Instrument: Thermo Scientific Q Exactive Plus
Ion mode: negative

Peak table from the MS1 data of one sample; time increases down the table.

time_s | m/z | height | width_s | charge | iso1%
695 | 503.1198 | 1.9e5 | 3 | 1 | 25
696 | 511.2738 | 1.6e5 | 4 | 1 | 33
696 | 101.9809 | 3.3e5 | 16 | - | -
696 | 551.3050 | 1.6e5 | 5 | 1 | 31
696 | 610.3598 | 1.2e5 | 2 | 1 | 32
697 | 229.1447 | 4.0e5 | 3 | 1 | 13
697 | 465.3223 | 3.5e5 | 3 | 1 | 28
697 | 442.2565 | 9.7e4 | 3 | - | -
697 | 549.1256 | 9.3e4 | 3 | 1 | 35
697 | 593.1515 | 8.7e4 | 3 | - | -
697 | 301.1560 | 8.1e5 | 2 | 1 | 17
698 | 497.3486 | 9.0e5 | 3 | 1 | 31
698 | 577.1927 | 3.9e5 | 3 | 1 | 31
698 | 444.2428 | 3.5e5 | 3 | 1 | 19
698 | 561.3181 | 2.7e5 | 3 | - | -
698 | 621.2936 | 1.8e5 | 6 | 1 | 42
698 | 442.2801 | 1.0e5 | 4 | - | -
698 | 385.2234 | 7.7e4 | 17 | 1 | 35
698 | 427.2160 | 2.7e5 | 3 | 1 | 22
698 | 431.2652 | 1.8e5 | 3 | 1 | 26
698 | 514.2772 | 9.9e4 | 3 | - | -
698 | 640.1880 | 8.5e4 | 2 | - | -
699 | 470.2756 | 9.8e5 | 3 | 1 | 27
699 | 837.5981 | 8.4e5 | 3 | 1 | 52
699 | 239.1290 | 4.8e5 | 3 | 1 | 13
699 | 443.2567 | 4.1e5 | 3 | 1 | 22
699 | 553.2108 | 3.5e5 | 3 | 1 | 26
699 | 515.3048 | 3.3e5 | 11 | 1 | 31
699 | 545.2789 | 2.0e5 | 3 | 1 | 28
699 | 507.2048 | 1.7e5 | 3 | 1 | 31
699 | 492.2587 | 1.6e5 | 3 | - | -
699 | 195.1391 | 1.2e5 | 3 | - | -
699 | 300.1605 | 1.2e5 | 3 | - | -
699 | 468.2425 | 1.1e5 | 3 | - | -
699 | 543.2551 | 9.6e4 | 3 | - | -
699 | 113.3228 | 9.1e4 | 3 | - | -
699 | 387.2391 | 8.4e4 | 5 | - | -
699 | 84.0077 | 7.8e4 | 4 | - | -
700 | 624.3388 | 7.6e5 | 2 | 1 | 32
700 | 307.1189 | 3.6e5 | 4 | 1 | 22
700 | 259.0977 | 2.4e5 | 3 | - | -
700 | 547.1459 | 2.0e5 | 3 | 1 | 29
700 | 359.1900 | 8.6e4 | 2 | - | -
700 | 213.0922 | 8.4e4 | 3 | - | -
700 | 621.2191 | 3.0e5 | 4 | 1 | 35
700 | 405.2648 | 1.7e5 | 4 | - | -
700 | 371.2442 | 1.3e5 | 10 | 1 | 25
700 | 637.1776 | 9.5e4 | 3 | 1 | 45
700 | 259.1917 | 8.6e4 | 2 | - | -
700 | 267.0665 | 8.1e4 | 2 | - | -
700 | 552.3540 | 7.6e4 | 4 | - | -
700 | 503.2325 | 7.6e4 | 4 | - | -
701 | 589.3034 | 6.9e5 | 3 | 1 | 38
701 | 413.2006 | 2.5e5 | 3 | 1 | 27
701 | 469.2808 | 1.6e5 | 3 | - | -
702 | 101.9809 | 3.2e5 | 7 | - | -
702 | 665.2453 | 2.2e5 | 3 | 1 | 33
702 | 465.3223 | 2.2e5 | 4 | 1 | 32
702 | 591.1720 | 1.5e5 | 4 | 1 | 31
702 | 518.3125 | 1.1e5 | 3 | - | -
702 | 430.1178 | 7.6e4 | 3 | - | -
703 | 439.2703 | 4.8e5 | 3 | 1 | 26
703 | 571.2087 | 3.3e5 | 5 | 1 | 30
703 | 485.2218 | 2.4e5 | 3 | - | -
703 | 681.2038 | 9.8e4 | 5 | 1 | 30
703 | 709.2715 | 2.1e5 | 3 | - | -
703 | 257.1762 | 1.4e5 | 3 | - | -
703 | 411.1484 | 1.3e5 | 10 | 1 | 23
703 | 419.2078 | 7.6e4 | 8 | - | -
704 | 755.2989 | 8.1e5 | 3 | 1 | 38
704 | 497.3489 | 7.2e5 | 4 | 1 | 31
704 | 635.1980 | 1.5e5 | 4 | 1 | 31
704 | 753.3192 | 1.2e5 | 3 | - | -
704 | 399.2212 | 1.2e5 | 3 | - | -
704 | 207.9188 | 1.1e5 | 8 | - | -
704 | 216.8771 | 1.0e5 | 22 | - | -
704 | 210.8675 | 9.0e4 | 17 | - | -
704 | 241.8992 | 8.5e4 | 7 | - | -
704 | 725.2299 | 7.8e4 | 5 | - | -
705 | 799.3260 | 7.8e5 | 4 | 1 | 41
705 | 463.3068 | 7.5e5 | 4 | 1 | 30
705 | 214.8802 | 3.3e5 | 22 | - | -
706 | 715.3909 | 2.0e5 | 3 | - | -
706 | 679.2241 | 1.7e5 | 4 | - | -
706 | 525.2531 | 1.7e5 | 4 | - | -
706 | 797.3466 | 1.4e5 | 3 | 1 | 35
706 | 221.0821 | 1.2e5 | 4 | - | -
706 | 843.3776 | 6.2e5 | 3 | 1 | 48
706 | 289.0706 | 4.7e5 | 3 | - | -
706 | 341.1970 | 4.4e5 | 3 | 1 | 20
706 | 411.2389 | 4.2e5 | 5 | 1 | 19
706 | 515.2688 | 3.8e5 | 4 | 1 | 38
706 | 565.2839 | 1.7e5 | 3 | 1 | 36
706 | 413.2011 | 1.6e5 | 3 | - | -
706 | 431.2647 | 1.5e5 | 3 | - | -
706 | 463.2235 | 1.3e5 | 3 | - | -
706 | 342.1743 | 1.3e5 | 3 | - | -
706 | 841.3975 | 1.2e5 | 3 | - | -
706 | 84.0077 | 1.1e5 | 4 | - | -
706 | 298.1450 | 1.1e5 | 3 | - | -
